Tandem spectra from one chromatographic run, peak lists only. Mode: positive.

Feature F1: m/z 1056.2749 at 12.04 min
MAIN PEAKS, over 20%: 355.0713, 371.1009, 372.1007, 445.1190. OTHER PEAKS, up to 20%: 281.0500, 297.0800, 373.0984, 429.0872, 446.1221, 1056.2761.

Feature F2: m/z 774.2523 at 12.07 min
MAIN PEAKS, over 20%: 281.0509, 355.0695, 371.1010, 372.1015, 373.0995, 429.0896, 445.1189, 446.1200. OTHER PEAKS, up to 20%: 297.0806, 430.0897.

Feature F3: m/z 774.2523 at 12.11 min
MAIN PEAKS, over 20%: 73.0469, 266.9988, 281.0511, 282.0507, 341.0172, 355.0697, 356.0706. OTHER PEAKS, up to 20%: 74.0464, 147.0659, 207.0315.

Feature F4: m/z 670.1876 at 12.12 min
MAIN PEAKS, over 20%: 73.0472, 221.0846, 341.0178, 355.0700, 429.0883, 430.0886, 431.0871. OTHER PEAKS, up to 20%: 356.0691, 357.0701, 670.1860.

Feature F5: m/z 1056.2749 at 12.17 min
MAIN PEAKS, over 20%: 73.0469, 147.0650, 266.9981, 281.0511, 341.0180, 355.0688. OTHER PEAKS, up to 20%: 207.0325, 223.0624, 342.0192, 356.0702.

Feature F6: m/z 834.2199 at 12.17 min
MAIN PEAKS, over 20%: 73.0471, 207.0329, 223.0622, 266.9982, 268.0003, 281.0515, 341.0161, 355.0692, 356.0698, 357.0688.

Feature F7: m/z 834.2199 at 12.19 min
MAIN PEAKS, over 20%: 355.0684, 371.1010, 372.1018, 373.0993. OTHER PEAKS, up to 20%: 223.0637, 281.0485, 297.0807, 429.0875, 445.1188, 446.1189.

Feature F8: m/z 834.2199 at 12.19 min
MAIN PEAKS, over 20%: 73.0467, 223.0624, 281.0511, 282.0506, 341.0176, 355.0697, 356.0691. OTHER PEAKS, up to 20%: 207.0321, 224.0648, 266.9980.

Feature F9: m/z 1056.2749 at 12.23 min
MAIN PEAKS, over 20%: 73.0466, 147.0651, 207.0327, 266.9990, 281.0513, 341.0182, 355.0701. OTHER PEAKS, up to 20%: 223.0626, 282.0508, 342.0186.

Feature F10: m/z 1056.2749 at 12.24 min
MAIN PEAKS, over 20%: 355.0692, 371.1014, 372.1013, 445.1198, 446.1189. OTHER PEAKS, up to 20%: 281.0511, 373.0981, 429.0878, 447.1178, 1056.2742.

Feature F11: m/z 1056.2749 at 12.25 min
MAIN PEAKS, over 20%: 73.0468, 281.0515, 341.0178, 355.0702, 356.0706, 371.1002, 429.0886. OTHER PEAKS, up to 20%: 267.0002, 342.0181, 357.0682.

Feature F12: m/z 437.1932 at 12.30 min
MAIN PEAKS, over 20%: 437.1929. OTHER PEAKS, up to 20%: 165.1610.

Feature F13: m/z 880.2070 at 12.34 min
MAIN PEAKS, over 20%: 73.0466, 147.0652, 223.0622, 266.9985, 281.0512, 341.0175, 342.0178, 355.0684, 356.0694. OTHER PEAKS, up to 20%: 282.0505.

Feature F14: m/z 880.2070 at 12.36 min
MAIN PEAKS, over 20%: 281.0486, 341.0172, 355.0711, 356.0709, 371.1006, 372.0999, 429.0875, 430.0897, 445.1206, 880.2104.

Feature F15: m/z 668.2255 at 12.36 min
MAIN PEAKS, over 20%: 341.0202, 355.0708, 356.0689, 429.0889. OTHER PEAKS, up to 20%: 57.0705, 223.0641, 281.0493, 297.0826, 357.0638, 430.0900.

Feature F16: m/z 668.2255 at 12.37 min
MAIN PEAKS, over 20%: 73.0467, 147.0660, 207.0317, 266.9980. OTHER PEAKS, up to 20%: 74.0496, 208.0339, 209.0270, 281.0500, 283.0492, 324.9846.

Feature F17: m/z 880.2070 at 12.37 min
MAIN PEAKS, over 20%: 281.0507, 341.0181, 341.0525, 355.0684, 371.1002, 372.1003, 373.0985, 429.0891, 430.0898, 880.2084.

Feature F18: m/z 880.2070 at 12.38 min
MAIN PEAKS, over 20%: 73.0468, 147.0652, 266.9983, 281.0514, 282.0513, 341.0185, 342.0175, 355.0691, 356.0697. OTHER PEAKS, up to 20%: 223.0634.

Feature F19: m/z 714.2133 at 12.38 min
MAIN PEAKS, over 20%: 223.0638, 281.0505, 341.0169, 355.0702, 356.0703, 371.0982, 415.0346, 416.0364, 429.0888, 714.2128.

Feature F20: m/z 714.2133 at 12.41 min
MAIN PEAKS, over 20%: 73.0470, 266.9982, 281.0507, 355.0685. OTHER PEAKS, up to 20%: 147.0653, 207.0324, 223.0634, 326.9654, 341.0181, 356.0690.

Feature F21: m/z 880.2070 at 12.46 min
MAIN PEAKS, over 20%: 281.0501, 341.0169, 355.0693, 356.0707, 371.1008, 372.1024, 373.1012, 429.0882, 430.0884, 880.2029.

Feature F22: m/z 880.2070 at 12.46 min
MAIN PEAKS, over 20%: 73.0468, 147.0651, 223.0625, 266.9989, 281.0507, 341.0181, 342.0180, 355.0707, 356.0702, 357.0660.

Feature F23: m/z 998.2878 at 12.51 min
MAIN PEAKS, over 20%: 355.0688, 371.1013, 372.1010, 429.0894, 445.1216, 446.1200, 503.1066. OTHER PEAKS, up to 20%: 281.0492, 373.1009, 447.1163.

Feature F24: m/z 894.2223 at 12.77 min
MAIN PEAKS, over 20%: 223.0629, 281.0522, 355.0700, 371.1015, 372.1024, 373.0982, 429.0882, 445.1201, 446.1191, 894.2224.

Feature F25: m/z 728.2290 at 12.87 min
MAIN PEAKS, over 20%: 223.0635, 281.0507, 297.0806, 355.0705, 356.0689, 357.0685, 371.1013, 372.1005, 373.1003, 429.0881.

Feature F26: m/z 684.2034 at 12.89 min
MAIN PEAKS, over 20%: 221.0834, 341.0165, 355.0690, 356.0704, 429.0883, 430.0897, 431.0842, 684.2012. OTHER PEAKS, up to 20%: 281.0522, 342.0164.

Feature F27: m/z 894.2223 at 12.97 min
MAIN PEAKS, over 20%: 223.0622, 281.0504, 355.0696, 356.0700, 371.1011, 372.1004, 429.0877, 430.0879, 445.1192, 894.2210.

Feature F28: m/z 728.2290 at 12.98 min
MAIN PEAKS, over 20%: 73.0470, 223.0630, 224.0651, 267.0000, 281.0506, 282.0503, 341.0166, 355.0694, 356.0702, 357.0697.

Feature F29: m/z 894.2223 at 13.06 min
MAIN PEAKS, over 20%: 223.0623, 281.0519, 355.0695, 356.0719, 357.0704, 371.1013, 372.1036, 373.0983, 429.0888, 445.1186.

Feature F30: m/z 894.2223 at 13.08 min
MAIN PEAKS, over 20%: 297.0840, 355.0706, 356.0713, 371.1006, 372.1034, 429.0895, 430.0889, 445.1198, 894.2180. OTHER PEAKS, up to 20%: 373.1020.

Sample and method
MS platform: 6545 Q-TOF LC/MS
Run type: blank
Method: Agilent 6545 Q-TOF LC/MS
Data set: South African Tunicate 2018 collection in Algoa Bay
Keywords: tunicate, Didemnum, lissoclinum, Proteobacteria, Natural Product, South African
